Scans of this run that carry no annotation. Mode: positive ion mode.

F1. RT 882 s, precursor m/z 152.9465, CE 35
m/z,height
60.071,42
80.049,57
102.021,75
107.000,53
108.044,100
130.016,85
141.937,48
145.827,48

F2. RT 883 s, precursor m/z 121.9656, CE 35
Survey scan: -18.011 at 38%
m/z,height
62.929,33
85.115,30
93.057,61
94.065,100

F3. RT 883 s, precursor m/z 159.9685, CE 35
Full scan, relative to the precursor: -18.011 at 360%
m/z,height
92.052,100
93.036,86
131.974,83
153.880,45

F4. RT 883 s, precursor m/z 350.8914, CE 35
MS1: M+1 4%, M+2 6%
m/z,height
90.976,100
99.087,27
129.154,27
139.863,23
209.228,27
282.904,50
282.996,23

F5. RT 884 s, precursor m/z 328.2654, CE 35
m/z,height
63.961,13
75.026,43
93.036,35
98.984,100
117.073,32
133.085,20
138.114,14
149.922,13
181.966,17
289.825,14

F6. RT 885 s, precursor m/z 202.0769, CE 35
m/z,height
74.919,4
109.064,3
113.906,3
169.868,3
199.153,3
202.077,100

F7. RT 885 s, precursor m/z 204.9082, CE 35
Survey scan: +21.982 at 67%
m/z,height
55.173,37
58.738,35
60.184,37
60.429,35
65.331,34
70.869,38
75.022,32
91.737,42
120.319,38
139.189,35
147.341,60
147.351,66
147.360,100
147.370,70
147.378,46
147.424,37
149.023,41
173.463,71

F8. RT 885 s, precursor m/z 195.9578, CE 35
m/z,height
59.894,97
71.051,87
81.044,85
83.095,78
90.063,90
94.913,83
151.032,100

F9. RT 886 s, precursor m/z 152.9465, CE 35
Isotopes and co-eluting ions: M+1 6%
m/z,height
65.072,33
80.049,41
102.021,54
107.000,100
108.044,59
130.017,57
138.999,32

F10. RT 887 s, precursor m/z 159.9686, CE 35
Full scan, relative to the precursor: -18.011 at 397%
m/z,height
92.052,100
93.036,74
120.154,45
151.952,44

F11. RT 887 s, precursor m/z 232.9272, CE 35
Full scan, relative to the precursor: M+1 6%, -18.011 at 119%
m/z,height
54.652,45
62.044,45
63.181,41
71.219,46
74.153,40
79.921,44
82.130,45
85.851,45
111.372,63
115.566,55
117.723,43
147.335,52
147.344,60
147.354,100
147.362,89
147.371,63
147.379,45
169.009,43
173.462,91

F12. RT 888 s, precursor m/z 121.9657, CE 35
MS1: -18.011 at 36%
m/z,height
62.929,54
69.991,43
78.103,39
79.041,44
93.057,100
94.065,77
114.093,38

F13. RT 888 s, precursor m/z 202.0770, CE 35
m/z,height
54.074,3
129.856,3
131.845,3
145.893,3
191.895,4
202.077,100

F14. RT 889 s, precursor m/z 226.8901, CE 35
m/z,height
55.054,40
55.073,31
55.079,26
86.089,34
99.970,29
100.112,100

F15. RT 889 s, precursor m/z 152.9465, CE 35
m/z,height
107.000,100
125.070,35
130.016,65

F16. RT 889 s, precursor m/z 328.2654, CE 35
m/z,height
75.026,32
89.059,26
91.967,16
92.105,16
93.036,77
98.984,100
112.944,15
117.072,48
208.225,18

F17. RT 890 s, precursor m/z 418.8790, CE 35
m/z,height
66.075,22
71.085,40
90.976,45
149.022,100
151.110,22
165.904,20
171.166,20
202.016,24
210.070,25
232.928,22
243.130,20
282.903,41
292.807,21
350.890,29
354.297,26

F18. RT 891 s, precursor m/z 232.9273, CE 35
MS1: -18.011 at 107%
m/z,height
56.986,32
64.549,34
84.284,36
88.804,32
104.170,28
104.277,32
105.480,30
120.330,30
147.339,39
147.349,63
147.357,100
147.367,58
147.376,69
147.384,30
173.458,72
173.466,41
181.028,37
183.615,34

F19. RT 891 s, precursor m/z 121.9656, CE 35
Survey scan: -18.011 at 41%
m/z,height
57.938,73
62.929,100
67.051,63
80.049,70
93.057,70
94.065,84
110.045,64

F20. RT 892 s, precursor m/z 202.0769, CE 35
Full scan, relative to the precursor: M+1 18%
m/z,height
71.914,3
125.885,4
202.077,100

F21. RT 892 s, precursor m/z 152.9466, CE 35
m/z,height
83.009,45
90.062,44
95.049,56
102.021,63
107.000,72
130.016,100

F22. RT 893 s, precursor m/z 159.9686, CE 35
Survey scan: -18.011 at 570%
m/z,height
53.005,51
81.968,57
92.052,100
93.036,57
93.116,60
104.882,61
111.966,50
136.042,87

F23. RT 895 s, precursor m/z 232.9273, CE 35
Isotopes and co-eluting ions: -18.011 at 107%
m/z,height
121.874,87
143.113,81
173.071,100
188.113,89

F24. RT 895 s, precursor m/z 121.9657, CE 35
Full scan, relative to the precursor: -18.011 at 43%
m/z,height
62.929,59
69.090,47
76.018,45
80.049,60
93.057,100
94.065,84
115.078,41

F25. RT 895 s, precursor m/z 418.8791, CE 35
m/z,height
71.085,42
72.945,20
74.032,20
90.976,25
96.108,18
149.023,100
289.821,25

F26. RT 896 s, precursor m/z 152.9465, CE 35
m/z,height
53.990,47
61.054,48
80.049,75
108.043,64
130.016,100

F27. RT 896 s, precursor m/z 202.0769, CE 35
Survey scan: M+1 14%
m/z,height
53.901,3
65.036,3
68.067,3
102.091,3
105.889,3
118.914,3
158.013,3
159.057,3
202.077,100

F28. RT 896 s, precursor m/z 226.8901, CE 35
m/z,height
55.012,38
71.894,34
78.912,34
79.922,37
100.111,100
110.035,36
112.962,40
117.158,34
141.984,38
156.856,36
168.900,42
193.993,35

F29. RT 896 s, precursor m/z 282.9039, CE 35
m/z,height
57.069,45
89.059,100
156.111,55
277.219,52

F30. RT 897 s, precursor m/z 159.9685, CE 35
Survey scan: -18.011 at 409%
m/z,height
75.037,52
92.052,100
93.036,70
95.127,42

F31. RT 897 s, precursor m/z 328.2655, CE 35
m/z,height
66.995,15
75.026,47
89.059,16
91.978,15
93.036,57
98.984,100
117.072,34
156.947,17
180.808,16
276.864,24
283.173,21

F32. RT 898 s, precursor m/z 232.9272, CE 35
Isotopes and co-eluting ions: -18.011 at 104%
m/z,height
53.565,30
53.718,20
62.581,20
65.543,20
66.514,21
69.367,20
69.857,21
71.463,23
78.161,19
116.108,25
173.460,100

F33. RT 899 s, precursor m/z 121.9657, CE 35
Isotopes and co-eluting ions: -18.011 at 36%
m/z,height
53.914,57
62.929,100
90.100,50
93.057,76
94.065,79

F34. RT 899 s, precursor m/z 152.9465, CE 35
m/z,height
50.066,44
51.038,53
62.983,48
79.019,49
79.051,42
86.915,48
102.022,75
107.000,68
108.044,100
130.016,96

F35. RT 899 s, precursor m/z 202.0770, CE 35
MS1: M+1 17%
m/z,height
59.819,3
60.277,4
67.418,3
77.557,3
82.103,3
92.749,3
130.669,3
150.604,3
161.336,3
171.662,3
173.463,12
187.386,3
202.077,100

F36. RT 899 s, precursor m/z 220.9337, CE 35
m/z,height
62.003,18
66.936,16
69.588,20
90.976,100
147.343,19
147.352,32
147.361,42
147.369,35
147.379,21
147.387,16
154.419,15
173.464,26
209.506,15

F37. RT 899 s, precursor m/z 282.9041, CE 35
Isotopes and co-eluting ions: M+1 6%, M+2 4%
m/z,height
58.443,31
62.621,34
71.408,38
72.464,36
82.530,31
89.059,69
105.434,36
112.279,32
123.559,31
140.535,33
153.023,35
173.459,100
178.381,36
242.192,33

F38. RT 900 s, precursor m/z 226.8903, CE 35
m/z,height
55.012,28
75.885,27
100.112,100
121.064,36
124.008,28
149.937,31
209.164,35

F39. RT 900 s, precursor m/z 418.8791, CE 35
m/z,height
90.976,32
146.904,22
149.023,100
152.139,21
184.022,22
220.934,26
226.027,22
282.903,24

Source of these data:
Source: Homo sapiens
MS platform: Obitrap ID-X Tribrid
Material: tibial bone
Method: HILIC, positive ESI, metabolomics
Time: 2-10 days (fresh, pre-placement)
Decomposition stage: Fresh
Clinical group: deceased body donor
Study: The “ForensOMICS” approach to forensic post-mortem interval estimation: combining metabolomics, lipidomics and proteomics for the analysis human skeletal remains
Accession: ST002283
